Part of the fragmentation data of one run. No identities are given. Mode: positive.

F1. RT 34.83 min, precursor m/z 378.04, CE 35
307.99 [50]; 309.12 [221]; 309.92 [999]; 310.91 [125]

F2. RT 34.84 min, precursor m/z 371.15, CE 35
167.07 [312]; 168.14 [23]; 175.11 [40]; 187.15 [31]; 191.12 [30]; 199.10 [59]; 209.06 [45]; 217.15 [56]; 321.23 [20]; 327.18 [296]; 341.06 [581]; 342.08 [32]; 353.12 [999]; 354.13 [56]

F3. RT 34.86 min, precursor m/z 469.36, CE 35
235.27 [607]; 289.18 [273]; 297.15 [159]; 307.00 [296]; 320.42 [152]; 395.62 [242]; 413.12 [156]; 424.09 [372]; 425.14 [355]; 427.22 [174]; 427.83 [151]; 433.04 [218]; 434.23 [151]; 434.96 [178]; 436.78 [150]; 447.42 [238]; 448.30 [255]; 450.21 [999]; 451.14 [720]; 452.15 [290]; 453.29 [180]; 459.59 [251]

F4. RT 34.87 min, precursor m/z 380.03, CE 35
309.96 [154]; 310.96 [441]; 311.90 [999]; 312.92 [113]

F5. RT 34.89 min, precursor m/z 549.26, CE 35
211.05 [146]; 301.09 [35]; 302.21 [33]; 328.12 [39]; 371.10 [43]; 372.20 [58]; 372.91 [107]; 401.16 [999]; 402.18 [185]; 403.16 [77]; 419.09 [63]; 476.34 [24]; 503.19 [50]; 504.19 [151]; 505.25 [40]; 506.16 [24]; 516.38 [29]; 524.86 [26]; 528.21 [29]; 529.98 [98]; 531.01 [97]; 531.95 [33]

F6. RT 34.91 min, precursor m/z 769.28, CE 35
333.33 [122]; 591.47 [196]; 592.64 [165]; 593.31 [167]; 603.30 [117]; 607.32 [122]; 628.85 [138]; 649.36 [255]; 655.40 [186]; 656.25 [126]; 686.23 [126]; 691.13 [192]; 720.94 [999]; 721.99 [399]; 723.12 [204]; 724.57 [180]; 738.26 [248]; 749.14 [267]; 750.25 [411]; 751.13 [602]; 752.35 [431]; 754.59 [151]

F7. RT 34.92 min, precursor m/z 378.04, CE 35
307.96 [49]; 309.10 [194]; 309.95 [999]; 310.92 [149]

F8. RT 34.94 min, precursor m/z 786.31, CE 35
307.24 [32]; 399.23 [44]; 483.16 [52]; 501.05 [43]; 557.08 [74]; 575.00 [429]; 592.37 [22]; 592.97 [68]; 715.24 [20]; 733.06 [163]; 751.07 [999]; 752.08 [51]; 769.09 [30]

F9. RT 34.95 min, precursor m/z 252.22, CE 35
174.05 [22]; 175.14 [44]; 207.10 [999]; 208.10 [100]; 210.94 [141]; 211.99 [31]; 229.11 [26]; 235.04 [28]

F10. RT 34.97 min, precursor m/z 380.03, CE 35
309.97 [140]; 310.93 [439]; 311.93 [999]; 312.91 [116]

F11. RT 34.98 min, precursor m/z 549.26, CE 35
175.25 [52]; 193.19 [72]; 211.26 [288]; 301.20 [190]; 302.18 [70]; 328.13 [87]; 371.29 [137]; 372.22 [135]; 372.98 [223]; 401.25 [999]; 402.24 [251]; 403.22 [122]; 419.14 [52]; 461.66 [50]; 476.29 [64]; 503.35 [92]; 504.20 [268]; 505.20 [70]; 529.54 [73]; 530.22 [91]; 531.09 [82]; 532.13 [82]

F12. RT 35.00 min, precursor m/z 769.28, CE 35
452.32 [256]; 591.66 [583]; 594.31 [397]; 605.23 [261]; 607.03 [226]; 608.20 [225]; 613.27 [337]; 649.10 [548]; 655.39 [475]; 656.41 [308]; 657.24 [191]; 720.19 [521]; 721.00 [542]; 722.06 [245]; 723.14 [262]; 725.45 [230]; 732.39 [220]; 738.32 [999]; 749.15 [706]; 750.19 [679]; 751.29 [623]; 752.28 [634]

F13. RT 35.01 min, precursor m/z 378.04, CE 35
308.01 [48]; 309.25 [269]; 309.95 [999]; 310.99 [143]

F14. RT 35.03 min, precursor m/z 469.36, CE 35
235.25 [999]; 275.20 [270]; 291.19 [156]; 297.21 [212]; 382.20 [161]; 410.85 [160]; 423.15 [227]; 424.16 [197]; 425.15 [293]; 427.07 [149]; 428.24 [156]; 429.05 [173]; 433.18 [413]; 438.97 [206]; 444.77 [309]; 448.97 [206]; 450.07 [368]; 451.05 [622]; 452.15 [441]; 453.20 [238]; 459.40 [155]; 460.29 [216]

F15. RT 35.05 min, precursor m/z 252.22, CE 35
174.11 [24]; 175.12 [50]; 207.07 [999]; 208.13 [106]; 211.03 [107]; 212.14 [21]; 228.85 [22]; 235.15 [36]

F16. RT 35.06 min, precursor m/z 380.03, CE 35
309.98 [182]; 311.00 [412]; 311.97 [999]; 313.00 [104]

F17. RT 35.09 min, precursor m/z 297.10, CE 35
147.07 [999]; 165.07 [45]; 249.27 [55]; 250.13 [200]; 251.10 [72]; 279.04 [237]

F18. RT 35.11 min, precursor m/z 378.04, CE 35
308.02 [66]; 309.22 [229]; 309.99 [999]; 310.94 [140]

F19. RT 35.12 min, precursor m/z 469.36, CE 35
235.31 [995]; 275.13 [250]; 297.19 [276]; 349.14 [202]; 352.03 [241]; 379.08 [266]; 407.28 [195]; 422.56 [237]; 424.01 [492]; 425.06 [692]; 426.20 [369]; 427.28 [316]; 428.49 [291]; 433.09 [203]; 434.07 [253]; 445.35 [189]; 448.82 [209]; 450.14 [882]; 451.21 [999]; 452.33 [730]; 458.94 [275]; 460.93 [201]

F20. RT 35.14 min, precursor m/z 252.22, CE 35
173.03 [26]; 175.04 [40]; 207.03 [999]; 208.12 [75]; 210.99 [110]

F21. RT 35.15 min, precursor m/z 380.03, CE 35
309.94 [207]; 310.96 [433]; 311.94 [999]; 312.90 [140]

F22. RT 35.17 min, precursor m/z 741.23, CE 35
287.10 [742]; 432.99 [999]; 578.99 [164]; 595.01 [98]

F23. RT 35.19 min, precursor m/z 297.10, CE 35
147.08 [999]; 165.11 [48]; 249.16 [82]; 250.08 [281]; 251.05 [88]; 279.06 [226]

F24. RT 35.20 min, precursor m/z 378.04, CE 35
308.01 [43]; 309.20 [228]; 310.01 [999]; 311.06 [136]

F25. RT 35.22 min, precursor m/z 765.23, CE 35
251.28 [102]; 279.31 [109]; 291.08 [127]; 311.11 [750]; 323.13 [813]; 325.21 [224]; 331.15 [432]; 335.31 [82]; 341.02 [183]; 365.14 [94]; 377.09 [82]; 401.31 [80]; 505.23 [85]; 523.18 [179]; 541.13 [364]; 559.00 [999]; 588.86 [193]; 617.13 [356]; 618.20 [100]; 619.18 [80]; 734.45 [100]; 735.14 [373]

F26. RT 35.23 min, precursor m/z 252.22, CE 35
175.02 [33]; 207.04 [999]; 208.10 [77]; 210.98 [142]

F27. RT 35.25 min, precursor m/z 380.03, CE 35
309.96 [168]; 311.00 [438]; 311.95 [999]; 312.94 [137]

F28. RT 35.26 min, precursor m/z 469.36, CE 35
235.18 [999]; 274.18 [185]; 275.20 [521]; 289.26 [145]; 297.23 [139]; 307.06 [152]; 337.04 [165]; 387.02 [178]; 388.01 [145]; 410.56 [133]; 422.97 [197]; 423.99 [383]; 425.08 [389]; 426.31 [150]; 427.99 [172]; 432.99 [368]; 439.18 [150]; 449.41 [153]; 450.48 [669]; 451.23 [837]; 452.10 [303]; 452.92 [193]

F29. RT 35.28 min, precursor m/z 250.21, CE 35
100.95 [52]; 114.98 [330]; 117.03 [117]; 173.00 [999]; 174.06 [133]; 175.09 [82]; 230.97 [57]

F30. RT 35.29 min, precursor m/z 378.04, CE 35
308.11 [71]; 309.19 [210]; 309.94 [999]; 310.92 [146]

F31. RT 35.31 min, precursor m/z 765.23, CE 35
291.25 [187]; 311.06 [910]; 323.13 [975]; 325.26 [204]; 331.09 [150]; 335.26 [99]; 341.01 [292]; 347.00 [102]; 353.03 [88]; 377.91 [96]; 401.25 [149]; 505.02 [119]; 523.08 [380]; 529.10 [88]; 541.13 [427]; 558.99 [999]; 589.01 [167]; 617.11 [101]; 716.97 [109]; 734.43 [104]; 735.12 [287]; 747.10 [112]

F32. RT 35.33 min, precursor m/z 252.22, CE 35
174.01 [22]; 175.15 [48]; 207.10 [999]; 208.13 [96]; 210.95 [158]; 212.01 [29]; 235.10 [39]

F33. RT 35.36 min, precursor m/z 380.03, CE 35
309.94 [217]; 310.98 [403]; 311.94 [999]; 312.90 [116]

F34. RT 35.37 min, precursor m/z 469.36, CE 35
235.20 [901]; 273.13 [147]; 274.24 [155]; 291.12 [268]; 297.10 [183]; 337.20 [208]; 382.16 [146]; 422.96 [234]; 424.24 [331]; 425.19 [311]; 428.32 [231]; 432.98 [340]; 434.22 [207]; 437.14 [144]; 438.63 [136]; 448.17 [137]; 450.01 [239]; 451.16 [999]; 452.24 [305]; 453.21 [283]; 458.82 [188]; 459.55 [197]

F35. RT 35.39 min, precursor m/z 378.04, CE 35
308.07 [54]; 309.25 [222]; 309.99 [999]; 310.99 [113]

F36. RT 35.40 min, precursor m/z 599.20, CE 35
431.11 [25]; 461.09 [177]; 478.97 [110]; 485.06 [39]; 514.98 [35]; 527.04 [101]; 545.02 [106]; 563.02 [999]; 564.05 [35]; 580.97 [847]; 581.98 [56]

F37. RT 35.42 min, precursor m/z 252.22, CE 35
174.31 [28]; 175.17 [43]; 195.16 [34]; 207.12 [999]; 208.08 [83]; 211.08 [126]; 212.10 [27]; 228.99 [26]; 233.19 [26]; 235.01 [24]

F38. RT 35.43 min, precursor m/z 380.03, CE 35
309.97 [148]; 310.96 [405]; 311.93 [999]; 312.93 [121]

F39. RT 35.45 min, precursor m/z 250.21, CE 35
101.11 [70]; 114.98 [343]; 116.12 [31]; 116.98 [141]; 133.01 [24]; 172.96 [999]; 174.01 [106]; 174.98 [89]; 231.03 [49]

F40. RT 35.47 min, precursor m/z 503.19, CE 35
161.02 [68]; 175.16 [62]; 179.11 [28]; 217.07 [33]; 279.10 [25]; 291.16 [93]; 311.12 [534]; 323.13 [999]; 324.13 [23]; 341.00 [313]; 485.01 [45]

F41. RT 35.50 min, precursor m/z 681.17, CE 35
287.08 [999]; 288.11 [154]; 329.17 [23]; 433.01 [986]; 433.99 [169]; 517.06 [28]; 534.96 [176]; 536.12 [42]; 645.07 [25]; 663.12 [50]

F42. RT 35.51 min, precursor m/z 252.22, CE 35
175.15 [50]; 207.08 [999]; 208.13 [111]; 211.07 [158]; 212.17 [22]; 219.27 [27]; 229.06 [28]; 233.15 [21]; 235.60 [22]

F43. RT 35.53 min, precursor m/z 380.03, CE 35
309.93 [154]; 310.96 [403]; 311.94 [999]; 312.90 [120]; 335.11 [30]; 359.95 [70]

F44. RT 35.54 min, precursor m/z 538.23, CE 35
193.13 [26]; 279.21 [28]; 311.05 [245]; 312.16 [27]; 323.11 [193]; 324.13 [23]; 329.09 [36]; 341.02 [396]; 342.07 [36]; 358.86 [233]; 359.96 [21]; 472.91 [24]; 502.83 [999]; 504.03 [114]

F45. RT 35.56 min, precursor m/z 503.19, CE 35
161.17 [60]; 175.08 [53]; 187.08 [24]; 217.13 [26]; 279.19 [21]; 291.14 [56]; 311.12 [516]; 323.13 [999]; 324.19 [37]; 340.98 [304]; 485.06 [46]

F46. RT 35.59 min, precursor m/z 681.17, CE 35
287.12 [999]; 288.15 [179]; 329.07 [36]; 432.96 [968]; 433.96 [179]; 517.10 [44]; 534.97 [191]; 535.99 [30]

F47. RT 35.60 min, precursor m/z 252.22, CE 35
173.05 [44]; 174.11 [38]; 175.15 [50]; 195.03 [23]; 207.06 [999]; 208.08 [95]; 210.95 [106]; 212.08 [20]; 228.94 [33]; 235.11 [35]; 236.20 [21]

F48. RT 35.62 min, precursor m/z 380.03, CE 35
310.02 [190]; 311.02 [421]; 312.00 [999]; 313.09 [105]; 335.12 [179]; 360.02 [149]

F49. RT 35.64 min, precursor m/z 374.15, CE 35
127.04 [260]; 171.05 [57]; 189.07 [53]; 194.86 [81]; 199.08 [82]; 213.12 [48]; 217.03 [181]; 230.90 [187]; 234.89 [90]; 247.93 [83]; 249.02 [222]; 266.13 [100]; 271.09 [189]; 303.08 [168]; 320.87 [511]; 321.94 [136]; 327.23 [207]; 328.24 [74]; 329.20 [67]; 338.27 [139]; 338.93 [999]; 339.96 [143]

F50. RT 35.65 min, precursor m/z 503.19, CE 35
161.08 [62]; 175.18 [47]; 179.08 [26]; 217.16 [35]; 279.11 [21]; 291.26 [67]; 311.12 [457]; 323.10 [999]; 324.02 [31]; 340.99 [244]; 485.20 [44]

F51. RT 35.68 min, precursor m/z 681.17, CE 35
287.07 [999]; 288.09 [165]; 329.10 [26]; 432.98 [989]; 434.06 [189]; 517.13 [33]; 534.89 [185]; 535.99 [40]

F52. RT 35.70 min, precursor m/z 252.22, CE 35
171.28 [32]; 175.09 [51]; 195.19 [25]; 207.09 [999]; 208.11 [116]; 211.06 [106]; 228.88 [20]; 234.97 [23]

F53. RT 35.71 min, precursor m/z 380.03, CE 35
309.94 [199]; 310.92 [407]; 311.91 [999]; 313.01 [131]; 335.15 [116]; 336.22 [26]; 360.05 [40]

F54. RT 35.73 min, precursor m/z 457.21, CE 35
135.06 [23]; 173.21 [93]; 191.23 [491]; 209.12 [999]; 210.25 [21]; 231.08 [28]; 233.23 [28]; 275.01 [21]; 281.26 [36]; 296.36 [25]; 353.13 [29]; 371.23 [45]; 384.45 [22]; 385.16 [30]; 395.21 [39]; 403.02 [29]; 413.08 [90]; 415.80 [26]; 421.03 [114]; 438.34 [49]; 439.03 [501]; 440.25 [37]

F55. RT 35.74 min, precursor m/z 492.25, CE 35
173.15 [192]; 175.24 [23]; 191.11 [470]; 191.93 [22]; 209.12 [999]; 227.10 [334]; 231.08 [55]; 249.01 [28]; 275.17 [21]; 353.16 [62]; 395.11 [35]; 402.68 [26]; 403.29 [24]; 420.98 [196]; 438.96 [675]; 456.40 [147]; 457.00 [993]; 458.10 [24]; 474.34 [195]; 475.25 [112]

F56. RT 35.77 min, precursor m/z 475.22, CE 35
173.15 [105]; 175.10 [52]; 191.13 [120]; 209.08 [268]; 225.11 [24]; 226.96 [583]; 298.09 [42]; 327.22 [38]; 403.07 [35]; 413.07 [79]; 420.98 [60]; 438.43 [48]; 439.09 [295]; 456.30 [189]; 456.94 [999]; 465.34 [22]

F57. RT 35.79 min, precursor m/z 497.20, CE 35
245.07 [23]; 289.06 [237]; 290.16 [25]; 411.20 [173]; 412.32 [37]; 435.30 [122]; 436.22 [23]; 451.23 [25]; 453.17 [999]; 454.31 [189]; 479.17 [232]; 480.22 [43]

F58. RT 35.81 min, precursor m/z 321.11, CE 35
130.14 [37]; 188.10 [81]; 204.34 [23]; 205.04 [108]; 257.17 [30]; 275.10 [753]; 276.24 [100]; 285.03 [773]; 286.16 [149]; 303.02 [999]; 304.03 [159]

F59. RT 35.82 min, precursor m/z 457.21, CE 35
135.11 [36]; 173.19 [84]; 191.16 [435]; 209.07 [999]; 230.93 [23]; 233.16 [20]; 315.12 [24]; 371.15 [23]; 395.22 [28]; 413.30 [32]; 420.66 [21]; 421.28 [83]; 438.89 [533]; 439.75 [27]

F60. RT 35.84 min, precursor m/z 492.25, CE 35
173.17 [152]; 175.36 [23]; 191.09 [475]; 209.11 [838]; 227.01 [316]; 230.92 [49]; 353.11 [60]; 403.13 [30]; 413.10 [22]; 421.14 [126]; 438.90 [565]; 439.66 [21]; 456.91 [999]; 457.78 [24]; 474.30 [115]; 475.00 [108]

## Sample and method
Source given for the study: Lotus japonicus
Instrument: LTQ-FT (Thermo Fisher Scientific)
Sample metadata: organism: Lotus japonicus; tissue: stem; ecotype: MG-20
Data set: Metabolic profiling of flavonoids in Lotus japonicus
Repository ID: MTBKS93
